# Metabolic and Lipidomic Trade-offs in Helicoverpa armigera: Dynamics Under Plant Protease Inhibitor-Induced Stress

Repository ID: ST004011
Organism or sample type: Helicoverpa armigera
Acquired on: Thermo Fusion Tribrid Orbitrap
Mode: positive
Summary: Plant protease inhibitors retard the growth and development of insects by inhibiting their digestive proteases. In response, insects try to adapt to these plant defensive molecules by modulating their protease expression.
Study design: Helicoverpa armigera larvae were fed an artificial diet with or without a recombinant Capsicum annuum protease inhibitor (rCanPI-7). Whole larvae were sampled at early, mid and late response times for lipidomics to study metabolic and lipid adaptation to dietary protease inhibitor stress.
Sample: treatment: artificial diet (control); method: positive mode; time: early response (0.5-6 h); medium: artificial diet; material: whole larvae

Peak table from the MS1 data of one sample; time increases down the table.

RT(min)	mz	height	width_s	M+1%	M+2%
13.91	907.7363	4.3e5	14	-	-
13.91	722.6657	3.8e5	11	57	-
13.91	717.6006	3.2e5	9	49	-
13.91	855.7057	2.0e5	13	63	-
13.91	925.7701	1.2e5	20	-	-
13.91	844.7074	1.1e5	9	-	-
13.91	946.7711	1.1e5	13	-	-
13.94	743.6163	1.3e5	7	58	-
13.94	498.9010	1.0e5	21	-	-
13.97	789.6844	8.9e5	23	-	-
13.97	828.7077	6.2e5	16	70	-
13.97	916.7323	4.8e5	14	49	-
13.97	929.7978	3.8e5	23	-	-
13.97	880.7385	3.6e5	14	-	-
13.97	834.7187	2.2e5	13	63	-
13.97	831.6952	2.0e5	13	-	-
13.97	482.4053	1.8e5	116	-	-
13.97	769.6321	1.7e5	9	-	-
13.97	305.2685	1.7e5	89	-	-
13.97	874.7846	1.1e5	7	-	-
13.97	313.2731	1.0e5	18	-	-
13.97	621.3928	9.7e4	23	-	-
13.97	575.5030	9.7e4	7	-	-
13.97	710.7021	7.3e4	11	-	-
14.00	821.6622	9.9e5	9	67	-
14.00	937.7260	7.4e5	18	65	-
14.00	980.2779	5.2e5	9	72	66
14.00	989.7378	3.2e5	18	72	-
14.00	812.7125	3.0e5	9	44	-
14.00	963.7217	2.8e5	16	68	-
14.00	964.8505	2.0e5	18	-	-
14.00	777.6039	1.8e5	7	-	-
14.00	801.6844	1.6e5	9	-	-
14.00	921.3120	1.3e5	11	-	-
14.00	365.1053	1.0e5	72	-	-
14.00	883.7732	7.2e4	31	-	-
14.03	860.7342	1.2e6	11	61	-
14.03	772.6486	1.0e6	11	61	-
14.03	911.7103	7.6e5	18	75	-
14.03	1054.8764	2.7e5	12	67	-
14.03	957.8234	2.0e5	16	62	-
14.03	1028.8606	1.9e5	11	94	-
14.03	988.8523	1.7e5	12	67	-
14.03	229.2008	1.6e5	14	-	-
14.03	786.6963	1.3e5	13	-	-
14.03	953.6958	1.1e5	12	-	-
14.03	979.7093	1.0e5	16	-	-
14.06	854.7234	1.2e6	16	62	-
14.06	920.8081	1.1e6	9	-	-
14.06	899.7694	7.6e5	14	-	-
14.06	873.7541	6.1e5	11	-	-
14.06	845.7316	4.3e5	12	-	-
14.06	726.6602	3.8e5	14	48	-
14.06	229.1972	3.0e5	14	-	-
14.06	222.6936	2.8e5	14	-	-
14.06	918.7527	2.7e5	9	-	-
14.06	617.5140	2.7e5	9	54	-
14.06	868.7818	2.1e5	12	-	-
14.06	229.4479	2.0e5	12	-	-
14.06	222.6970	2.0e5	11	-	-
14.06	222.9443	1.7e5	16	-	-
14.06	591.4983	1.5e5	9	-	-
14.06	555.3533	1.5e5	16	-	-
14.06	956.8281	1.3e5	21	-	-
14.06	222.9476	1.2e5	14	-	-
14.06	229.4514	1.2e5	14	-	-
14.06	886.6994	1.2e5	12	-	-
14.06	841.6512	9.1e4	11	-	-
14.06	538.5387	7.5e4	12	-	-
14.09	852.7666	4.6e5	12	67	-
14.09	872.7506	1.5e5	7	-	-
14.09	965.8571	9.9e4	21	-	-
14.09	600.4681	9.8e4	20	-	-
14.09	424.3630	6.2e4	13	-	-
14.12	752.6759	6.1e5	16	70	-
14.12	969.8224	1.5e5	7	-	-
14.15	847.6783	7.4e5	16	65	-
14.15	947.7670	2.8e5	20	67	-
14.15	297.2420	7.7e4	16	-	-
14.15	279.1589	6.7e4	40	-	-
14.15	394.3524	6.0e4	18	-	-
14.18	672.5957	9.0e5	9	53	-
14.18	835.6787	8.2e5	9	66	-
14.18	910.7499	4.6e5	12	60	-
14.18	909.7489	3.9e5	11	-	-
14.18	946.8410	3.2e5	16	-	-
14.18	915.6838	2.9e5	9	49	-
14.18	801.6848	2.5e5	12	-	-
14.18	680.6913	1.5e5	14	-	-
14.18	780.5521	1.3e5	7	-	-
14.18	438.3789	1.3e5	83	-	-
14.18	984.8578	1.2e5	7	-	-
14.18	724.7170	1.1e5	14	-	-
14.18	831.6678	9.3e4	7	-	-
14.18	295.2264	8.0e4	25	-	-
14.18	223.9406	6.7e4	7	-	-
14.21	666.6393	5.2e5	9	49	-
14.21	616.5662	2.5e5	7	51	-
14.21	809.6649	2.5e5	9	-	-
14.21	446.1194	2.2e5	23	-	-
